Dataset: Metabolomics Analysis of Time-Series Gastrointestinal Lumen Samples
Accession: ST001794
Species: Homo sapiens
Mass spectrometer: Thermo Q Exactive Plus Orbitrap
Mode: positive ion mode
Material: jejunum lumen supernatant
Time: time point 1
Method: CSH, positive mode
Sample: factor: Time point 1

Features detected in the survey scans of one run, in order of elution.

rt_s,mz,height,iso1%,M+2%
37,243.1237,1.8e5,-,-
37,260.1508,1.8e5,-,-
37,288.1820,1.2e5,-,-
37,158.0350,1.0e5,-,-
37,228.2334,9.1e4,-,-
37,253.1809,8.0e4,-,-
37,332.2080,2.6e5,-,-
37,287.1500,1.4e5,-,-
37,309.1320,1.1e5,-,-
38,245.1393,1.4e5,-,-
38,219.1389,1.4e5,-,-
38,500.3811,1.0e5,-,-
38,262.1657,9.3e4,-,-
38,290.1971,7.8e4,-,-
38,390.2500,7.5e4,-,-
38,362.2186,8.5e4,-,-
38,322.2236,7.9e4,-,-
39,319.1915,1.8e5,-,-
39,450.3232,1.8e5,-,-
39,329.0062,1.3e5,-,-
39,214.1188,9.4e4,-,-
39,327.0093,8.5e4,-,-
39,418.8815,7.9e4,-,-
39,368.2807,1.5e5,-,-
40,323.2226,1.0e5,-,-
40,198.1358,8.0e4,-,-
40,214.0344,4.7e5,-,-
40,311.1864,1.9e5,-,-
40,272.2593,9.8e4,-,-
40,356.2444,8.2e4,-,-
40,243.2440,7.3e4,-,-
41,364.2344,1.5e5,-,-
41,419.2420,4.1e5,27,-
41,442.3178,3.4e5,-,-
41,414.2865,2.3e5,-,-
41,460.2711,1.6e5,-,-
41,341.1974,1.3e5,-,-
41,318.1925,8.0e4,-,-
42,415.3180,2.0e5,15,-
42,343.1329,1.4e5,-,-
42,354.2289,9.4e4,-,-
42,196.1187,8.7e4,-,-
42,558.4227,8.5e4,-,-
42,415.2129,8.0e4,-,-
42,249.2069,3.5e5,-,-
42,172.1702,1.7e5,-,-
42,214.0644,1.3e5,-,-
42,266.2335,1.0e5,-,-
42,406.2449,8.5e4,-,-
42,460.3761,8.0e4,-,-
43,256.2282,1.4e5,-,-
43,301.2860,3.5e5,-,-
43,209.1547,1.4e5,-,-
43,330.2652,9.4e4,-,-
43,392.3022,8.1e4,-,-
44,216.1963,4.6e5,-,-
44,214.0309,4.0e5,-,-
44,414.3703,4.0e5,-,-
44,385.3188,3.0e5,-,-
44,214.1164,1.1e5,-,-
44,242.2851,2.4e5,-,-
44,302.2338,8.9e4,-,-
44,217.1629,1.9e5,-,-
45,227.2014,3.6e5,-,-
45,149.0603,3.2e5,-,-
45,360.1819,3.1e5,-,-
45,253.1811,1.2e5,-,-
45,357.1483,5.0e5,-,-
45,352.2859,2.9e5,-,-
45,237.1860,2.8e5,-,-
45,272.2591,1.3e5,-,-
45,382.2968,1.3e5,-,-
45,219.1751,1.1e5,-,-
45,276.2001,1.0e5,-,-
45,196.2218,9.2e4,-,-
45,197.1683,8.3e4,-,-
46,191.1801,4.2e5,-,-
46,302.1415,2.2e5,-,-
46,337.2371,1.7e5,-,-
46,219.1961,1.3e5,-,-
46,343.3331,1.2e5,-,-
46,236.2226,7.7e4,-,-
46,350.2554,2.2e5,12,32
46,280.2646,1.6e5,-,-
46,282.9062,1.2e5,-,-
46,320.2574,7.9e4,-,-
47,302.3065,1.1e5,-,-
47,350.8938,1.1e5,-,-
47,460.8698,8.2e4,-,-
47,260.1520,7.4e4,-,-
48,273.1708,2.8e5,-,-
48,318.2288,1.7e5,13,-
48,290.1974,1.4e5,-,-
48,214.1129,1.3e5,-,-
48,252.0467,9.5e4,-,-
49,300.9168,7.7e4,-,-
51,360.3121,8.2e4,-,-
51,357.1482,7.7e4,-,-
52,214.1129,1.3e5,-,-
54,158.0199,7.4e4,-,-
